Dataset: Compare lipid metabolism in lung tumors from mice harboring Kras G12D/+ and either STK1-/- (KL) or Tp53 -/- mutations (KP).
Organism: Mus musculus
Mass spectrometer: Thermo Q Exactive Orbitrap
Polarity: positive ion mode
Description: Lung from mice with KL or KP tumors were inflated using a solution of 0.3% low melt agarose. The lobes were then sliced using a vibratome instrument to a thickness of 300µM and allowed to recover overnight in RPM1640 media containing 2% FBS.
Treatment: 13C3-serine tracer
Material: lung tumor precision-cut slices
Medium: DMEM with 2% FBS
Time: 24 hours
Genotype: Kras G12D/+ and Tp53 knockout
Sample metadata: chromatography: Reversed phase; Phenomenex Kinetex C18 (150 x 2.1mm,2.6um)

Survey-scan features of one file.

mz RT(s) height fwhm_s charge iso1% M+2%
1474.047 995 6.7e5 13 1 31 -
798.718 995 6.5e5 14 1 81 -
993.731 995 6.0e5 9 - - -
1128.316 995 4.4e6 6 1 102 88
924.777 995 6.2e5 8 - - -
789.637 996 8.0e5 12 1 55 -
670.634 996 6.8e5 7 - - -
773.662 996 4.1e6 12 1 53 16
523.472 996 1.4e6 13 - - -
940.809 996 1.3e6 20 - - -
530.501 997 9.2e5 7 - - -
754.650 997 6.5e5 7 1 68 -
977.757 997 1.9e6 16 - - -
923.771 998 1.9e6 21 - - -
979.763 998 5.4e5 19 - - -
546.524 999 2.6e6 7 1 42 8
529.498 999 2.5e6 7 - - -
922.768 1000 3.4e6 24 - - -
900.743 1000 1.8e6 21 1 58 -
930.791 1000 7.6e5 15 - - -
809.491 1001 1.6e6 7 1 41 -
967.820 1001 9.4e5 10 - - -
594.590 1001 6.4e5 7 - - -
1050.928 1001 5.3e5 14 - - -
628.624 1002 1.6e6 7 - - -
593.587 1003 1.6e6 7 - - -
697.653 1003 8.0e5 12 - - -
611.597 1003 1.2e6 7 - - -
908.791 1003 9.2e5 7 - - -
629.627 1003 6.1e5 9 - - -
989.699 1004 2.2e6 23 1 75 28
696.650 1004 1.5e6 9 - - -
774.733 1004 4.9e5 9 1 57 -
681.695 1005 4.0e6 8 - - -
911.860 1005 1.0e6 46 - - -
986.853 1005 7.0e5 19 - - -
840.765 1005 6.4e5 17 1 53 -
710.629 1005 6.4e5 16 - - -
784.644 1005 5.2e5 9 1 65 -
841.802 1005 3.3e6 17 - - -
680.691 1006 5.1e6 8 - - -
998.779 1006 1.0e6 14 1 63 34
661.613 1006 9.7e5 15 1 48 -
959.745 1006 8.1e5 15 - - -
1011.795 1006 5.8e5 20 - - -
976.736 1006 4.7e5 19 - - -
682.698 1006 3.7e6 8 1 38 8
924.766 1006 9.7e5 6 1 54 -
931.794 1006 7.2e5 16 - - -
724.717 1006 6.9e5 9 1 64 -
1049.836 1006 6.5e5 17 - - -
955.794 1007 4.7e6 21 1 37 10
900.713 1007 4.2e6 26 1 33 8
975.732 1007 1.8e6 25 - - -
937.780 1007 6.2e5 7 - - -
897.764 1008 4.7e6 27 - - -
915.684 1008 1.7e6 25 1 67 -
1048.834 1008 8.4e5 18 - - -
960.839 1008 5.8e5 26 1 56 -
856.797 1008 5.6e5 11 - - -
885.673 1008 1.9e6 12 1 66 -
638.587 1008 1.4e6 9 1 42 -
843.809 1008 6.4e5 16 - - -
535.508 1009 5.9e5 13 - - -
856.739 1010 3.9e6 27 1 60 -
842.805 1010 1.8e6 17 - - -
936.776 1010 8.6e5 23 - - -
612.592 1010 5.1e5 13 - - -
1497.054 1011 2.8e6 13 1 86 52
931.758 1011 2.7e6 13 - - -
647.573 1011 1.6e6 15 - - -
1010.792 1011 8.4e5 24 - - -
627.535 1011 1.6e6 14 1 43 -
1502.009 1011 1.3e6 12 1 104 53
1037.931 1011 7.5e5 60 - - -
572.540 1011 7.4e5 8 1 50 -
1480.027 1012 2.2e6 12 1 98 50
945.731 1012 7.1e5 7 1 74 -
858.744 1012 6.5e5 23 - - -
930.756 1012 4.6e6 14 - - -
885.732 1012 7.0e5 18 - - -
642.618 1012 6.9e5 12 - - -
932.763 1013 1.1e6 15 - - -
648.577 1013 9.3e5 9 - - -
725.693 1013 7.0e5 14 - - -
555.513 1013 4.5e5 8 - - -
957.858 1013 3.1e6 38 1 57 -
830.760 1013 3.0e6 19 1 59 -
929.757 1013 2.9e6 51 - - -
522.524 1013 8.4e5 8 - - -
987.857 1013 5.2e5 19 - - -
505.498 1014 4.8e5 6 1 51 -
959.864 1015 1.1e6 28 - - -
964.868 1015 9.2e5 37 - - -
656.619 1015 7.0e5 7 1 38 -
1021.794 1015 5.0e5 18 - - -
886.734 1015 4.5e5 17 - - -
1018.786 1015 4.8e6 14 1 75 -
895.715 1016 2.1e6 17 1 71 -
878.798 1016 1.5e6 21 - - -
905.800 1016 1.1e6 16 - - -
959.803 1016 4.6e5 21 - - -
692.691 1016 2.6e6 8 1 55 16
674.681 1016 2.0e6 9 1 54 14
654.639 1016 5.1e5 8 - - -
938.781 1017 5.7e5 16 - - -
923.791 1017 4.8e5 17 - - -
965.873 1017 6.7e5 26 - - -
962.815 1017 4.5e5 22 - - -
1077.929 1018 6.9e5 20 1 102 -
1023.740 1018 5.8e5 10 - - -
1421.022 1018 5.3e5 10 1 92 -
1403.996 1018 4.7e5 14 1 96 -
1008.896 1018 4.6e6 50 - - -
972.781 1018 1.2e6 13 - - -
881.746 1019 1.9e6 17 - - -
916.808 1019 9.7e5 16 - - -
904.796 1019 1.8e6 17 - - -
760.645 1020 7.5e5 12 1 62 -
897.720 1022 5.6e5 16 - - -
1013.852 1022 4.9e5 20 - - -
961.779 1022 4.9e5 15 - - -
1009.900 1022 3.6e6 53 - - -
917.813 1022 5.6e5 17 - - -
682.649 1022 5.5e5 15 - - -
577.519 1023 1.5e6 63 - - -
901.769 1023 7.7e5 14 - - -
722.666 1024 1.9e6 14 1 50 -
940.687 1024 9.8e5 13 1 51 -
647.503 1024 6.1e5 27 1 58 -
886.785 1024 1.7e6 28 - - -
1036.928 1024 1.1e6 59 - - -
687.628 1024 7.1e5 12 1 54 -
909.732 1024 6.3e5 27 1 72 -
906.782 1025 1.5e6 27 - - -
723.605 1025 7.4e5 15 - - -
939.683 1025 1.4e6 15 - - -
900.765 1025 1.3e6 13 - - -
912.774 1025 8.4e5 21 - - -
887.788 1026 1.1e6 20 - - -
720.656 1026 1.2e6 17 - - -
573.488 1026 9.2e5 25 1 50 -
853.729 1026 7.5e5 7 1 72 -
936.805 1026 7.1e5 48 - - -
891.684 1027 1.9e6 16 1 62 -
737.648 1027 1.0e6 10 - - -
914.781 1027 7.4e5 14 - - -
840.765 1027 6.4e5 7 - - -
1454.005 1027 4.6e5 14 - - -
578.522 1028 7.7e5 30 - - -
824.713 1028 9.4e5 13 - - -
874.654 1028 6.1e5 13 - - -
833.742 1029 4.5e6 27 - - -
736.645 1030 2.0e6 12 - - -
1447.038 1030 1.3e6 12 1 82 46
800.749 1030 6.1e5 5 - - -
825.716 1030 6.0e5 9 - - -
877.715 1030 1.3e6 26 - - -
977.828 1030 6.5e5 24 - - -
801.685 1031 1.4e6 13 - - -
1430.012 1031 1.0e6 9 1 89 51
1025.837 1031 9.6e5 36 - - -
1523.070 1031 8.4e5 10 - - -
628.538 1031 5.5e5 12 - - -
1506.043 1031 5.2e5 11 - - -
837.695 1031 4.6e5 17 - - -
689.606 1031 4.5e6 13 1 28 -
834.746 1031 1.6e6 27 1 28 -
1012.907 1031 8.1e5 38 - - -
815.653 1032 1.5e6 15 1 56 22
798.735 1032 1.2e6 12 - - -
1572.417 1032 9.2e5 8 1 57 -
1571.414 1032 5.7e5 12 - - -
819.726 1033 3.9e6 19 - - -
550.491 1033 8.8e5 10 - - -
1451.993 1033 6.8e5 13 1 76 -
1507.046 1033 6.2e5 7 - - -
800.682 1033 4.5e6 16 - - -
521.456 1033 1.2e6 15 1 47 -
836.746 1033 7.4e5 12 1 61 -
850.729 1033 5.6e5 15 1 80 -
1577.373 1033 4.7e5 9 1 77 -
911.789 1034 2.0e6 19 1 29 -
1524.074 1034 6.2e5 11 - - -
812.655 1034 5.8e5 8 1 74 -
746.666 1034 4.9e5 10 1 45 -
899.753 1034 1.4e6 13 - - -
1058.912 1034 8.2e5 60 - - -
824.734 1035 1.6e6 14 1 61 -
693.558 1035 8.5e5 13 - - -
598.577 1035 7.0e5 8 - - -
549.488 1035 1.6e6 18 - - -
820.730 1035 1.1e6 10 - - -
906.848 1035 5.6e5 9 - - -
910.786 1036 3.2e6 22 - - -
523.472 1036 2.1e6 24 1 37 -
979.773 1036 8.6e5 21 1 73 -
1013.911 1036 6.0e5 6 - - -
940.797 1036 5.5e5 8 - - -
889.668 1036 4.0e6 15 - - -
